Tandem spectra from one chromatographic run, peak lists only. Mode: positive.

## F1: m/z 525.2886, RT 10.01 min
mz	rel_int
114.092	131
226.113	118
241.076	116
254.892	120
255.937	111
284.938	111
287.043	118
399.223	120
408.820	111
525.292	1000

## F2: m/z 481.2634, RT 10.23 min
mz	rel_int
139.114	86
172.099	128
183.117	84
254.094	199
294.138	86
324.911	87
332.131	92
343.187	87
443.098	97
481.263	1000

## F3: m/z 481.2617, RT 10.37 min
mz	rel_int
142.948	124
186.111	94
224.943	93
248.813	108
254.098	158
263.197	112
268.119	102
345.023	94
371.219	102
481.264	1000

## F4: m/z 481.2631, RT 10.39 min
mz	rel_int
109.109	118
121.099	134
141.090	113
172.098	257
217.082	139
254.101	134
318.880	149
343.225	122
361.309	113
481.264	1000

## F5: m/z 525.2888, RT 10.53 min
mz	rel_int
79.023	108
173.101	117
174.992	137
184.888	181
242.891	99
330.206	123
483.398	130
484.398	107
489.459	107
525.288	1000

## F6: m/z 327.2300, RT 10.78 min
mz	rel_int
170.008	90
184.084	95
210.877	100
221.202	105
229.121	93
233.898	157
236.215	96
271.004	106
325.214	97
327.230	1000

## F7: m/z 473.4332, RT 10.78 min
mz	rel_int
121.014	481
137.010	477
138.009	148
153.004	304
155.018	225
171.014	308
213.010	151
223.121	237
391.310	191
473.433	1000

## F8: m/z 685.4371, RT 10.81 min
mz	rel_int
219.172	127
311.293	279
469.386	99
517.467	135
545.464	99
569.063	98
591.379	104
683.417	103
683.541	270
685.436	1000

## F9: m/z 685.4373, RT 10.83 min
mz	rel_int
172.098	142
181.960	92
203.030	83
259.092	114
299.143	91
389.308	99
486.094	82
517.455	101
683.553	127
685.438	1000

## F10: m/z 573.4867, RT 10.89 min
mz	rel_int
504.105	263
525.463	162
526.477	150
527.482	347
528.493	131
529.463	269
570.334	172
571.461	293
571.509	222
573.486	1000

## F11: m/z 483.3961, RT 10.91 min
mz	rel_int
153.010	91
255.098	87
287.178	175
301.190	88
303.171	117
305.166	103
346.787	102
441.292	103
481.263	1000
481.548	102

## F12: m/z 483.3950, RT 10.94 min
mz	rel_int
177.160	105
240.986	109
259.084	142
287.171	184
311.314	104
343.224	142
398.428	102
481.262	1000
481.551	137
483.401	320

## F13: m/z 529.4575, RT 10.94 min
mz	rel_int
122.959	152
251.242	110
305.163	192
484.430	163
485.427	137
487.369	112
488.377	157
526.292	115
527.434	187
529.458	1000

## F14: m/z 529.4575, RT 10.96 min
mz	rel_int
249.113	126
295.209	127
305.170	152
307.182	142
373.220	147
487.365	150
488.362	129
526.292	214
527.432	163
529.457	1000

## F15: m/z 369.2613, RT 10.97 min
mz	rel_int
169.055	76
174.989	110
175.149	106
184.889	118
195.986	78
197.014	87
245.921	77
324.319	81
327.234	82
369.261	1000

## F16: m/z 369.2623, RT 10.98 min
mz	rel_int
105.069	113
111.116	128
137.097	128
184.886	146
190.071	143
204.125	106
211.151	117
215.124	135
256.860	109
369.261	1000

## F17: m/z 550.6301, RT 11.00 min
mz	rel_int
155.142	64
155.181	60
179.147	58
188.119	59
258.047	59
375.370	59
495.244	83
533.494	60
547.445	71
550.628	1000

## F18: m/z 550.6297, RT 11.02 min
mz	rel_int
251.004	70
254.251	67
267.036	67
298.357	67
327.230	68
481.260	74
503.449	91
503.837	69
515.492	74
550.628	1000

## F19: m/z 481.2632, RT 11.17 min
mz	rel_int
125.095	76
135.117	82
226.044	76
287.174	86
301.186	126
341.006	77
443.466	76
465.473	75
479.345	78
481.263	1000

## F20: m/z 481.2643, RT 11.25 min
mz	rel_int
159.016	65
172.096	115
197.048	82
203.025	72
254.106	65
259.114	67
402.426	72
478.285	64
479.321	64
481.263	1000

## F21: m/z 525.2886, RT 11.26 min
mz	rel_int
121.103	97
185.019	86
185.890	119
212.051	90
357.206	104
394.388	104
481.292	130
522.599	178
523.599	88
525.289	1000

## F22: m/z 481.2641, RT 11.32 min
mz	rel_int
127.120	88
165.050	89
172.098	222
193.192	112
242.851	82
248.087	82
283.133	88
284.804	110
286.883	84
481.263	1000

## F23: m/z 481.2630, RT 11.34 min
mz	rel_int
105.878	84
121.965	86
135.110	92
174.993	111
215.909	93
281.136	89
283.993	91
343.228	93
370.178	88
481.264	1000

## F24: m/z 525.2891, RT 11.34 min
mz	rel_int
163.158	78
174.015	84
194.989	72
270.860	76
301.143	97
454.832	74
489.110	79
522.622	95
523.592	77
525.288	1000

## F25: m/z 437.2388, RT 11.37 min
mz	rel_int
151.157	94
172.117	87
184.888	98
263.784	87
330.810	149
332.820	88
339.210	85
421.196	106
435.237	93
437.236	1000

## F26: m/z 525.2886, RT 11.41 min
mz	rel_int
52.910	101
145.958	95
172.080	101
265.955	108
364.441	91
375.679	94
389.328	96
498.714	105
522.602	90
525.288	1000

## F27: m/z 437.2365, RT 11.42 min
mz	rel_int
48.991	91
98.974	103
156.892	138
162.988	96
176.980	145
184.887	149
307.152	92
313.159	140
340.812	106
437.236	1000

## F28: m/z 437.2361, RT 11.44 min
mz	rel_int
196.089	86
199.023	81
243.883	85
253.093	80
258.826	81
274.856	84
305.826	85
348.710	83
421.358	112
437.237	1000

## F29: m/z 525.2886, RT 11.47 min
mz	rel_int
161.060	97
209.013	112
255.940	103
298.827	124
365.120	100
425.111	120
461.336	106
482.301	98
523.278	127
525.290	1000

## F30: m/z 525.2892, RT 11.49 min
mz	rel_int
97.098	97
132.988	98
187.057	90
261.902	108
276.846	97
287.168	97
322.793	101
359.724	98
523.275	135
525.291	1000

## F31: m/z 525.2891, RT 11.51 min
mz	rel_int
109.099	80
184.989	72
282.280	76
311.192	84
322.786	71
347.765	72
404.851	76
523.265	83
523.594	161
525.289	1000

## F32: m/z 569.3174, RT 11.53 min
mz	rel_int
151.147	162
155.102	107
172.100	145
259.006	131
290.072	111
309.382	141
397.208	126
448.390	119
567.294	131
569.316	1000

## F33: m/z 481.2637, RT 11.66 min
mz	rel_int
98.990	85
172.101	175
335.862	87
356.958	93
358.967	84
366.866	98
376.080	81
408.981	101
412.833	84
481.263	1000

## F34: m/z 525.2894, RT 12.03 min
mz	rel_int
272.862	126
321.134	123
326.866	138
333.131	138
336.795	119
340.889	128
409.921	124
424.796	121
459.145	129
525.288	1000

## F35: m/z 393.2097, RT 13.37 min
mz	rel_int
149.022	149
189.953	109
250.909	109
267.217	110
272.845	122
304.201	123
329.180	143
329.707	118
386.192	107
393.208	1000

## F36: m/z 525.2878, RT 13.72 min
mz	rel_int
101.064	112
172.095	109
226.062	107
231.093	118
263.914	112
299.886	109
316.955	149
399.266	111
496.718	118
525.291	1000

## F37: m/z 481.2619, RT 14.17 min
mz	rel_int
101.060	136
172.097	151
184.889	120
251.127	124
254.102	127
281.183	119
293.205	155
332.968	160
398.727	120
481.263	1000

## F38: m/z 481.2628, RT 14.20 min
mz	rel_int
136.972	159
172.097	240
173.015	128
191.023	133
244.969	120
272.147	118
301.211	126
312.217	120
364.054	122
481.265	1000

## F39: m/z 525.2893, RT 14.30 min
mz	rel_int
135.009	116
172.104	175
253.153	116
264.191	109
265.155	118
272.928	124
301.142	140
343.216	111
350.993	111
525.289	1000

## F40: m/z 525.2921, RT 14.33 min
mz	rel_int
172.096	164
226.984	103
238.912	107
251.089	98
332.218	98
371.212	188
408.812	100
452.482	103
487.368	175
525.289	1000

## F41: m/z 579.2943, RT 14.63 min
mz	rel_int
142.093	106
158.080	158
172.105	121
183.072	101
283.263	124
301.141	1000
350.845	100
355.342	97
577.335	106
577.448	142

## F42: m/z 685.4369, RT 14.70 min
mz	rel_int
243.214	111
261.077	116
268.946	123
299.065	158
305.260	108
311.295	164
343.228	151
553.509	120
683.544	114
685.434	1000

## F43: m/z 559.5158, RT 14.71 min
mz	rel_int
109.101	162
111.055	100
147.041	101
151.145	116
172.096	187
186.993	95
346.795	128
513.475	148
557.502	193
559.519	1000

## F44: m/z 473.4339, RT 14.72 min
mz	rel_int
118.995	151
121.015	308
137.009	237
153.006	149
155.021	167
171.014	154
172.104	120
221.103	132
471.424	135
473.433	1000

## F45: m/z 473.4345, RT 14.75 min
mz	rel_int
112.105	169
121.013	838
122.015	197
137.010	526
153.001	399
155.031	178
239.114	244
273.156	174
471.416	291
473.435	1000

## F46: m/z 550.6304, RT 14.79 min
mz	rel_int
142.134	53
156.987	57
172.095	61
184.897	63
193.013	63
266.059	57
296.326	72
305.138	68
323.143	71
550.630	1000

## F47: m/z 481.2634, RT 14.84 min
mz	rel_int
135.000	73
140.002	84
158.085	102
244.114	69
287.176	105
301.187	70
377.322	73
436.233	69
479.441	121
481.264	1000

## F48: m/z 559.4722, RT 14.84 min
mz	rel_int
109.103	293
172.095	239
379.219	296
455.205	215
511.454	234
513.467	236
515.432	261
557.462	406
557.492	408
559.473	1000

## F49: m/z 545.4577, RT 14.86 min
mz	rel_int
193.015	299
305.138	776
306.145	118
323.148	125
497.435	110
499.442	145
501.426	131
528.485	106
543.475	595
545.455	1000

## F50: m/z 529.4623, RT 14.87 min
mz	rel_int
185.891	109
194.992	85
305.166	147
485.390	92
485.440	113
486.448	96
487.379	99
526.447	136
527.442	140
529.462	1000

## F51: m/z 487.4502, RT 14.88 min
mz	rel_int
122.964	150
179.111	97
263.165	98
268.106	100
305.161	276
322.233	97
343.258	98
444.388	104
485.440	302
487.452	1000

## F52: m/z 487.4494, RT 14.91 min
mz	rel_int
81.944	117
122.963	259
175.890	113
222.040	111
254.095	125
305.165	238
421.385	104
443.433	108
485.433	449
487.448	1000

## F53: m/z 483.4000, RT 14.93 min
mz	rel_int
207.059	96
233.228	100
236.882	109
254.101	119
284.969	96
301.152	104
414.365	104
435.230	101
481.265	1000
483.399	177

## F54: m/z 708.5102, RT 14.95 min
mz	rel_int
197.043	215
495.266	764
496.270	313
551.331	835
552.329	398
607.395	1000
608.397	282
663.450	764
664.458	250
706.496	268

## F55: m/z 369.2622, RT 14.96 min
mz	rel_int
98.958	86
100.978	81
109.115	106
173.014	94
276.066	81
313.184	83
327.226	101
353.280	83
367.251	91
369.263	1000

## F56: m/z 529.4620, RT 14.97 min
mz	rel_int
151.152	148
162.996	134
165.162	200
172.096	309
210.987	123
254.115	129
305.164	346
487.371	179
527.432	413
529.457	1000

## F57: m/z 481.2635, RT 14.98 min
mz	rel_int
95.085	141
106.068	69
184.889	92
267.263	79
289.175	66
360.947	71
430.102	67
461.422	164
463.437	69
481.263	1000

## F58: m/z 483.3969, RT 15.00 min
mz	rel_int
161.161	98
172.099	166
227.100	82
234.941	82
278.971	85
287.179	102
438.300	79
445.399	81
481.266	1000
483.394	213

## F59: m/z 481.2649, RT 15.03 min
mz	rel_int
121.101	144
250.138	90
254.122	114
288.172	88
301.191	95
333.019	82
343.225	95
462.430	135
479.343	90
481.263	1000

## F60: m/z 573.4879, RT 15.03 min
mz	rel_int
137.138	137
161.093	139
165.094	145
175.153	145
184.890	143
329.138	151
357.237	161
385.310	200
571.501	297
573.487	1000

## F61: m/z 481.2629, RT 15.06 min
mz	rel_int
95.060	68
105.067	70
174.990	77
186.112	73
388.218	94
416.406	70
421.363	71
446.480	68
479.322	132
481.267	1000

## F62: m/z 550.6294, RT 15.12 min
mz	rel_int
109.103	53
184.892	47
193.017	67
297.334	51
305.143	127
306.134	48
387.397	55
481.258	43
505.448	45
550.630	1000

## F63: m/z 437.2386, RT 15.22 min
mz	rel_int
130.082	72
142.001	77
158.995	80
174.994	107
184.888	181
187.023	128
189.010	96
220.916	81
421.214	83
437.239	1000

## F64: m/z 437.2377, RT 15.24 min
mz	rel_int
139.006	119
152.998	154
167.038	107
171.000	191
184.886	120
187.232	126
199.029	169
260.859	113
315.164	192
437.239	1000

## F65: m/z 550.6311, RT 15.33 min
mz	rel_int
173.093	93
193.013	109
280.906	112
297.249	99
306.143	108
358.372	87
360.732	85
392.110	88
481.434	85
550.631	1000

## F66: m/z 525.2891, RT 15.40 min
mz	rel_int
98.963	92
217.118	83
293.141	83
300.986	98
301.059	87
305.170	214
320.978	105
345.907	94
468.138	85
525.291	1000

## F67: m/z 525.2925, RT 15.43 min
mz	rel_int
133.090	114
167.077	118
206.204	118
277.273	124
299.071	155
301.141	122
312.955	114
356.842	135
421.407	125
525.292	1000

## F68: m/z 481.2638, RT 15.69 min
mz	rel_int
172.098	118
214.916	141
241.960	114
293.065	114
299.873	123
331.214	134
378.439	137
413.116	152
442.299	142
481.264	1000

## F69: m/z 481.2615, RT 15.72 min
mz	rel_int
172.100	119
175.895	118
176.906	110
314.934	107
315.213	113
337.869	133
358.774	121
384.382	107
414.781	110
481.261	1000

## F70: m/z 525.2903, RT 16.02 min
mz	rel_int
248.909	218
347.816	156
357.018	137
364.782	161
367.867	149
382.206	146
409.789	133
414.385	132
441.117	135
525.290	1000

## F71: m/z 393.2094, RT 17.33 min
mz	rel_int
149.023	79
242.950	79
265.048	87
268.093	84
277.823	79
311.168	101
313.202	98
347.181	88
365.199	81
393.209	1000

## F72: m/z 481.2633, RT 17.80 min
mz	rel_int
135.004	135
194.085	138
247.082	148
249.146	146
267.162	146
301.133	148
306.006	153
320.041	135
356.868	148
481.266	1000

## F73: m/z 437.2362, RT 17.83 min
mz	rel_int
157.094	100
173.096	100
199.084	103
202.122	128
215.060	106
220.938	144
236.117	114
317.957	112
411.065	111
437.238	1000

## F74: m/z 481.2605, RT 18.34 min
mz	rel_int
133.103	110
172.096	182
181.003	100
186.112	152
225.040	104
244.131	106
254.097	134
408.742	100
473.980	96
481.258	1000

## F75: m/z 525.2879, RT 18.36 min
mz	rel_int
197.905	96
198.033	81
245.117	85
261.078	85
303.185	93
317.173	93
329.201	84
427.112	91
487.364	83
525.289	1000

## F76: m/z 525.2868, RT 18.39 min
mz	rel_int
133.087	109
205.208	107
217.087	124
233.114	119
244.992	115
292.186	113
317.166	107
332.361	119
365.206	113
525.287	1000

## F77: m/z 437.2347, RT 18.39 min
mz	rel_int
139.999	109
158.086	122
172.100	133
186.011	122
217.052	117
277.176	111
312.936	117
341.273	104
397.063	109
437.232	1000

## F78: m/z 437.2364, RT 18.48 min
mz	rel_int
170.062	132
193.196	139
206.195	132
218.957	143
243.086	137
317.227	139
339.198	141
346.868	153
422.355	139
437.234	1000

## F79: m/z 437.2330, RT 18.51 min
mz	rel_int
151.056	94
158.084	105
171.111	100
172.094	100
203.171	94
263.135	97
264.950	99
377.262	102
435.305	97
437.234	1000

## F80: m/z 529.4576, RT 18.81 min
mz	rel_int
250.993	129
254.102	138
305.165	195
487.359	329
526.297	214
527.288	188
527.412	162
527.450	195
527.751	132
529.456	1000

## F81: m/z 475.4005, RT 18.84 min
mz	rel_int
121.013	646
122.013	340
137.009	1000
138.008	260
153.002	466
171.013	438
205.108	342
223.119	356
391.308	367
473.430	880

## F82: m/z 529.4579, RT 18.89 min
mz	rel_int
175.921	110
177.085	96
189.022	114
253.101	112
305.164	263
487.362	109
526.293	190
527.288	114
527.438	178
529.456	1000

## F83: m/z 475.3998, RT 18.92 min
mz	rel_int
121.013	1000
137.007	873
139.000	182
153.003	620
171.013	791
205.107	211
223.116	296
239.112	261
473.433	552
475.401	176

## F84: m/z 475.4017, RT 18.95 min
mz	rel_int
121.013	912
137.009	1000
138.007	246
153.005	634
171.013	574
223.116	368
224.120	235
239.115	237
473.429	889
475.402	321

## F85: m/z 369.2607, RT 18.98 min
mz	rel_int
107.088	116
108.092	121
116.983	109
175.002	116
184.890	223
186.887	109
281.128	124
327.229	111
328.243	109
369.263	1000

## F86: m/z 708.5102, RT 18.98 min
mz	rel_int
173.098	200
439.202	224
495.264	755
551.331	1000
552.333	283
553.326	254
607.390	594
608.399	351
663.453	632
664.456	226

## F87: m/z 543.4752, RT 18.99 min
mz	rel_int
184.890	206
191.187	248
193.012	231
301.216	139
305.134	315
354.041	146
499.453	184
541.451	430
541.530	152
543.478	1000

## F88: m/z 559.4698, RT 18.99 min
mz	rel_int
196.994	223
353.353	177
379.200	170
407.200	172
505.442	175
513.471	255
515.462	220
557.440	310
557.490	771
559.470	1000

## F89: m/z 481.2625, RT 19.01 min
mz	rel_int
139.146	96
164.004	91
184.891	116
231.170	90
349.712	98
441.293	118
461.431	173
462.428	132
479.336	133
481.261	1000

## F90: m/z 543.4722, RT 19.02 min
mz	rel_int
193.019	197
212.094	119
305.138	187
485.438	117
499.444	162
500.447	126
528.465	168
540.452	154
541.465	440
543.479	1000

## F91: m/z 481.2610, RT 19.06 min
mz	rel_int
115.130	78
221.227	74
225.219	80
260.953	74
297.134	75
299.094	80
461.433	108
479.255	79
479.406	113
481.262	1000

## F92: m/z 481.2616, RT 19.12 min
mz	rel_int
150.105	96
165.162	91
189.016	91
200.008	99
266.992	84
284.816	96
378.868	84
462.436	117
465.494	92
481.263	1000

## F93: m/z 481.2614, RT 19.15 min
mz	rel_int
99.079	72
119.082	81
121.105	75
181.951	79
249.167	74
322.313	77
330.165	75
369.974	72
479.261	89
481.262	1000

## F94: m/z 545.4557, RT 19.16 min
mz	rel_int
184.890	301
193.012	662
213.108	143
259.129	160
305.138	459
306.146	209
392.884	145
499.451	310
543.472	1000
545.450	547

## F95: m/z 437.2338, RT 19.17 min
mz	rel_int
142.997	175
145.017	129
184.885	123
184.982	152
191.021	140
301.132	137
313.171	182
421.360	153
435.416	120
437.236	1000

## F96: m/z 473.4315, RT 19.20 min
mz	rel_int
121.013	290
137.007	524
153.005	421
171.015	168
172.094	161
205.107	352
223.118	231
391.300	149
471.374	157
473.433	1000

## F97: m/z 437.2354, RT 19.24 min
mz	rel_int
123.113	111
184.887	172
201.044	96
203.025	86
231.061	103
252.873	97
312.813	73
349.192	118
390.241	84
437.236	1000

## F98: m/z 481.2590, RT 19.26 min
mz	rel_int
95.086	93
184.207	95
184.890	180
198.064	87
259.100	96
307.865	96
343.222	108
345.047	92
456.819	104
481.262	1000

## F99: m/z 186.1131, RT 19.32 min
mz	rel_int
98.961	433
100.957	175
116.971	1000
117.961	143
117.980	166
118.966	527
119.973	237
126.969	247
128.963	448
143.958	356

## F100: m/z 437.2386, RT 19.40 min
mz	rel_int
156.061	91
157.982	84
169.052	140
171.022	84
191.025	91
225.962	93
231.070	91
369.267	97
422.822	85
437.235	1000

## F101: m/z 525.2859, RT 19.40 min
mz	rel_int
131.083	104
139.923	114
163.038	100
189.006	114
191.124	109
296.100	106
478.279	106
522.599	273
523.617	101
525.285	1000

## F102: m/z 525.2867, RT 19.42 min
mz	rel_int
139.010	90
144.126	87
173.006	85
186.115	91
279.198	91
335.150	86
337.801	86
498.747	87
523.425	128
525.289	1000

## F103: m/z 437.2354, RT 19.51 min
mz	rel_int
125.101	143
141.956	120
145.988	123
162.904	113
181.035	109
184.894	160
346.774	127
357.141	111
431.771	121
437.235	1000

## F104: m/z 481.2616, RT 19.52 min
mz	rel_int
184.894	147
186.088	102
202.900	76
227.070	77
232.927	78
248.932	83
341.873	84
350.710	80
401.812	80
481.262	1000

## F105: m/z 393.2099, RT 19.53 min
mz	rel_int
124.991	132
170.998	180
173.012	157
189.003	157
223.101	139
239.059	155
254.895	166
310.866	130
323.119	139
393.212	1000

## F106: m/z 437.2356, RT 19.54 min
mz	rel_int
133.087	97
159.969	98
184.889	156
186.823	98
194.991	91
246.874	105
270.859	94
306.225	95
372.782	105
437.236	1000

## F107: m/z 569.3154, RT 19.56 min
mz	rel_int
182.128	154
220.932	177
237.112	119
267.103	106
309.322	106
310.326	159
393.057	119
449.260	110
502.673	119
569.316	1000

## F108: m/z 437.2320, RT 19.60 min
mz	rel_int
135.121	108
145.027	106
172.098	166
198.031	110
222.026	115
273.871	124
345.226	185
421.204	108
435.220	134
437.236	1000

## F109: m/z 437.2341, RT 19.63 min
mz	rel_int
101.059	122
116.984	115
157.081	115
177.011	148
184.904	117
187.026	151
237.080	115
344.261	118
349.195	123
437.237	1000

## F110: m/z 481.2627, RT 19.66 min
mz	rel_int
186.116	89
206.780	89
217.858	95
222.898	116
241.820	95
256.776	106
284.146	89
335.802	89
375.866	93
481.262	1000

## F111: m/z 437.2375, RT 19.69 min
mz	rel_int
98.994	106
156.994	111
229.915	108
237.068	109
238.871	119
251.062	121
318.950	111
350.784	109
415.161	182
437.236	1000

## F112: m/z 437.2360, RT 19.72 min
mz	rel_int
113.983	134
130.084	130
184.022	228
188.014	199
235.912	130
251.170	137
313.320	156
345.229	130
354.884	143
437.234	1000

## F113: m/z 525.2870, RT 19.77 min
mz	rel_int
170.932	107
214.917	141
229.018	115
250.930	153
342.862	132
371.850	112
372.441	104
415.477	106
423.923	110
525.289	1000

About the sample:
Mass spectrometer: maXis
Run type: blank
Title: Cave Bacteria Metabolic Profiling
Keywords: Cave Bacteria
MassIVE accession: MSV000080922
